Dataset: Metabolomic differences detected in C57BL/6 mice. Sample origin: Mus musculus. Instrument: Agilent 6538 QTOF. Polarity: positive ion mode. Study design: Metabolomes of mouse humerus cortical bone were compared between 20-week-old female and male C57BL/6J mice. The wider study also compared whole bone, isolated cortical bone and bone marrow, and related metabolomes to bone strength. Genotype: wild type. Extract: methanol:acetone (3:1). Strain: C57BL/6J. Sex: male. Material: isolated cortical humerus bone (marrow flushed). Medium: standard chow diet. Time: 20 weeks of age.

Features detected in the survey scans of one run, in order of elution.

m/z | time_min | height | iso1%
200.079 | 6.79 | 8.9e3 | -
298.076 | 6.79 | 5.6e3 | -
232.106 | 6.79 | 5.2e3 | -
580.348 | 6.79 | 4.2e3 | -
594.365 | 6.79 | 2.9e3 | -
834.589 | 6.79 | 1.7e3 | -
211.012 | 6.79 | 1.4e3 | -
246.087 | 6.79 | 1.2e3 | -
200.083 | 6.81 | 8.7e3 | 19
278.074 | 6.81 | 5.8e3 | -
244.072 | 6.81 | 3.5e3 | -
139.984 | 6.81 | 2.0e3 | -
810.591 | 6.81 | 1.9e3 | -
172.952 | 6.81 | 1.7e3 | -
828.532 | 6.81 | 1.5e3 | -
127.971 | 6.81 | 1.4e3 | -
413.261 | 6.81 | 1.2e3 | -
676.077 | 6.84 | 2.6e3 | -
116.970 | 6.84 | 2.1e3 | -
213.861 | 6.84 | 1.6e3 | -
453.164 | 6.86 | 3.0e3 | -
117.957 | 6.86 | 2.7e3 | -
116.106 | 6.86 | 1.8e3 | -
217.097 | 6.88 | 4.6e3 | -
502.323 | 6.88 | 3.0e3 | -
203.145 | 6.88 | 1.5e3 | -
113.105 | 6.88 | 1.4e3 | -
349.176 | 6.88 | 1.3e3 | -
302.626 | 6.90 | 4.7e3 | 47
552.392 | 6.90 | 4.0e3 | -
531.240 | 6.90 | 3.8e3 | -
410.551 | 6.90 | 1.8e3 | -
151.935 | 6.90 | 1.4e3 | -
662.240 | 6.90 | 1.2e3 | -
297.164 | 6.90 | 1.2e3 | -
311.628 | 6.93 | 9.0e3 | 31
622.249 | 6.93 | 6.9e3 | -
550.375 | 6.93 | 5.8e3 | -
601.850 | 6.93 | 5.1e3 | -
312.630 | 6.93 | 4.7e3 | -
538.382 | 6.93 | 4.5e3 | -
675.290 | 6.93 | 4.3e3 | -
612.312 | 6.93 | 4.0e3 | -
383.161 | 6.93 | 3.7e3 | 30
652.281 | 6.93 | 3.3e3 | -
648.273 | 6.93 | 2.8e3 | -
367.190 | 6.93 | 2.5e3 | -
663.252 | 6.93 | 1.7e3 | -
128.960 | 6.95 | 5.6e3 | -
267.261 | 6.95 | 4.2e3 | -
295.655 | 6.95 | 3.6e3 | -
587.306 | 6.95 | 2.8e3 | -
631.321 | 6.95 | 2.7e3 | -
628.284 | 6.95 | 2.3e3 | -
138.965 | 6.95 | 1.7e3 | -
161.106 | 6.95 | 1.6e3 | -
268.262 | 6.95 | 1.5e3 | -
132.075 | 6.95 | 1.4e3 | -
562.318 | 6.97 | 6.9e3 | -
291.644 | 6.97 | 6.2e3 | 26
289.646 | 6.97 | 5.4e3 | -
614.259 | 6.97 | 4.4e3 | -
265.246 | 6.97 | 2.2e3 | -
311.162 | 6.97 | 2.0e3 | -
132.928 | 6.97 | 1.9e3 | -
487.276 | 6.97 | 1.8e3 | -
290.143 | 6.97 | 1.7e3 | -
319.188 | 6.97 | 1.3e3 | -
560.300 | 7.00 | 4.1e3 | -
532.331 | 7.00 | 3.7e3 | -
511.350 | 7.00 | 3.7e3 | -
226.158 | 7.00 | 2.4e3 | -
1019.697 | 7.00 | 1.6e3 | -
337.174 | 7.00 | 1.4e3 | -
315.026 | 7.00 | 1.3e3 | -
279.642 | 7.02 | 8.8e3 | -
275.626 | 7.02 | 5.8e3 | 32
316.021 | 7.02 | 5.5e3 | -
140.540 | 7.02 | 5.0e3 | -
295.188 | 7.02 | 3.7e3 | -
156.513 | 7.02 | 3.0e3 | -
252.954 | 7.02 | 2.9e3 | -
310.028 | 7.02 | 2.9e3 | -
280.073 | 7.02 | 2.8e3 | -
305.154 | 7.02 | 2.6e3 | -
282.014 | 7.02 | 2.5e3 | -
1041.673 | 7.02 | 2.2e3 | 63
1037.643 | 7.02 | 2.1e3 | -
149.030 | 7.02 | 2.0e3 | -
601.270 | 7.02 | 1.5e3 | -
529.822 | 7.02 | 1.4e3 | -
239.234 | 7.04 | 9.3e3 | 25
1013.641 | 7.04 | 8.2e3 | 56
586.304 | 7.04 | 7.9e3 | -
237.987 | 7.04 | 6.9e3 | -
991.661 | 7.04 | 6.7e3 | -
115.975 | 7.04 | 6.0e3 | -
523.796 | 7.04 | 5.9e3 | -
576.275 | 7.04 | 5.3e3 | -
459.241 | 7.04 | 4.9e3 | -
